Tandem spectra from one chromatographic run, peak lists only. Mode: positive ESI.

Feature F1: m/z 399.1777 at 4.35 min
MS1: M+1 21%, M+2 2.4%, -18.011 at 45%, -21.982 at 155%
399.1754 999;
212.2537 428;
188.9105 470;
112.8565 478

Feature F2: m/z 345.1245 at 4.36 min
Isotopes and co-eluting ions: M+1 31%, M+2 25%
261.0307 999;
175.1647 78;
81.9818 72;
56.0163 61

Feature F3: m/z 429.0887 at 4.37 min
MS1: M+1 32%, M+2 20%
359.0272 904;
200.9533 431;
185.1605 467;
140.9275 457;
126.9878 449;
91.0579 999

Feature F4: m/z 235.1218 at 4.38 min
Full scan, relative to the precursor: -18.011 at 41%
202.4074 762;
134.4117 999;
96.4790 890;
91.3684 752;
70.5762 740

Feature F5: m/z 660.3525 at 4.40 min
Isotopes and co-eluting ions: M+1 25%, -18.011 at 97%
559.0583 999;
527.3062 765;
472.8625 752;
424.8093 666;
339.1932 699;
119.9272 628

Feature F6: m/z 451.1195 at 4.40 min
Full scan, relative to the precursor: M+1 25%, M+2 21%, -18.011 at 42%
238.3000 906;
95.5134 999;
94.5767 979;
82.8459 852;
68.5925 799

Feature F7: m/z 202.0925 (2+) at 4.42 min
178.0561 741;
160.0454 999;
142.0350 243;
137.0293 45;
136.0451 46;
119.0192 101

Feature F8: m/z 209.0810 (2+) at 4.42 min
167.0554 113;
149.0233 255;
135.0804 999;
107.0494 72

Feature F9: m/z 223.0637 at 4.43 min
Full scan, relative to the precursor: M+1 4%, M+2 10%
223.0638 999;
205.2087 265;
112.3439 301;
76.4485 275;
61.3267 272;
56.2026 249;
55.3390 274

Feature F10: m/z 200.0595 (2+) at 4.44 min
219.4643 78;
176.9825 399;
176.0236 64;
158.9722 67;
153.9668 110;
153.0072 300;
146.1934 59;
134.9965 999;
116.9862 788;
116.1073 86;
114.9833 123;
106.2812 64;
98.9758 503;
81.9429 69

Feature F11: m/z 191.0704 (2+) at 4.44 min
167.0554 127;
149.0233 999;
135.0804 252;
107.0495 51

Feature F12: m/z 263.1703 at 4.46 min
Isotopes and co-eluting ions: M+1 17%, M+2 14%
179.0760 772;
179.0512 172;
161.0658 884;
161.0395 257;
137.0296 597;
119.0191 999;
101.9507 41;
101.0091 84

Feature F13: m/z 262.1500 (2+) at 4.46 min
178.0560 542;
160.0454 999;
150.0268 42;
142.0350 84

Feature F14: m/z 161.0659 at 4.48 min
131.2015 898;
101.0960 999;
56.2385 830;
54.4773 838

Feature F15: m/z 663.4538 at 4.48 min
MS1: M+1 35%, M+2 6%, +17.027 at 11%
475.3699 999;
321.0701 968;
313.9836 858;
295.8889 805;
79.1151 794

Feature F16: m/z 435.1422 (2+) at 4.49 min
443.0372 474;
417.1736 527;
406.8892 401;
406.7193 473;
399.1651 999;
361.1478 679;
356.1047 428;
121.8682 382;
99.1980 385;
99.0291 398;
82.6703 399

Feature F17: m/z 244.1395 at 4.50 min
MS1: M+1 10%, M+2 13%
179.0763 672;
179.0526 48;
161.0659 761;
161.0426 59;
160.9860 42;
160.0453 273;
142.0350 556;
137.0294 620;
119.0191 999;
101.0091 80

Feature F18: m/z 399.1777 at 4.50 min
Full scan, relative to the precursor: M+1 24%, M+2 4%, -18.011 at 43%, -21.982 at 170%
399.1747 999;
239.0520 729;
171.1417 662;
120.1602 620;
81.9200 780;
55.0625 596;
50.9062 538

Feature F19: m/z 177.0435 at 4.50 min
174.0750 999;
80.0236 772;
65.0578 901

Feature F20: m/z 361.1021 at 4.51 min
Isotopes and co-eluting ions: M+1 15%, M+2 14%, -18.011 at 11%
333.6354 598;
277.0087 999;
163.0475 643;
82.3149 546;
71.9485 721;
55.7332 586;
54.2697 559

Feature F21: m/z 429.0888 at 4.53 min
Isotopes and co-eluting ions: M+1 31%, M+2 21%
359.0266 999;
253.9927 540;
91.0581 818;
72.9766 453

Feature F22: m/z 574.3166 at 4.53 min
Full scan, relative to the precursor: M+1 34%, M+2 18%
554.5869 685;
472.3834 999;
276.7699 727;
218.0200 644;
130.1198 622

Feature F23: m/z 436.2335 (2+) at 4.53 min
209.1172 999;
135.0805 390;
117.0552 65;
97.3893 40

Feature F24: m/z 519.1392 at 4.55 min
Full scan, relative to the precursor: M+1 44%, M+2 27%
360.2511 961;
215.0580 999;
198.5494 912;
165.2231 852;
114.6684 843;
100.0232 940;
76.6136 892;
67.4190 875;
59.6158 881

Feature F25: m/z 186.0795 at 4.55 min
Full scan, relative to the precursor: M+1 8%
160.2737 177;
139.0270 621;
121.0164 999;
117.1378 203;
97.5959 164;
74.1978 168;
71.6011 153;
51.3556 153

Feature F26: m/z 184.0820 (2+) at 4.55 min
179.0764 60;
161.0662 84;
161.0403 47;
160.0453 189;
142.0349 372;
137.0296 600;
119.0192 999;
101.0090 61

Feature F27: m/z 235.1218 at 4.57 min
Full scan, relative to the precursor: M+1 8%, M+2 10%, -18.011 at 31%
128.1258 999;
53.5454 926;
51.2997 891

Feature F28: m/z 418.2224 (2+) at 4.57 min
234.3033 77;
209.1166 614;
204.8605 81;
191.1063 999;
185.5072 94;
173.0957 91;
161.0051 86;
135.0804 521;
118.9674 99;
117.0550 312;
72.4227 102;
72.0721 82;
66.9055 77;
57.9343 74

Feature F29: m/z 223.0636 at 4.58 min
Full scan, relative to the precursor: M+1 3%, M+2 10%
223.0642 999;
112.8608 230;
96.9816 185;
57.9041 187;
55.9020 176

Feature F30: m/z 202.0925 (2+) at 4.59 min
182.7190 48;
178.0559 777;
160.0454 999;
142.0349 246;
137.5716 47;
137.0298 80;
136.0450 86;
119.0190 96;
108.5190 49

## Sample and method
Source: Homo sapiens
Acquired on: Thermo Scientific Q Exactive Orbitrap
Treatment: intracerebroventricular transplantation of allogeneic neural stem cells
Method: lipidomics positive mode
Material: cerebrospinal fluid
Time: 12 months after transplantation
Clinical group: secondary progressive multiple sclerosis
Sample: time group: FU12
Project: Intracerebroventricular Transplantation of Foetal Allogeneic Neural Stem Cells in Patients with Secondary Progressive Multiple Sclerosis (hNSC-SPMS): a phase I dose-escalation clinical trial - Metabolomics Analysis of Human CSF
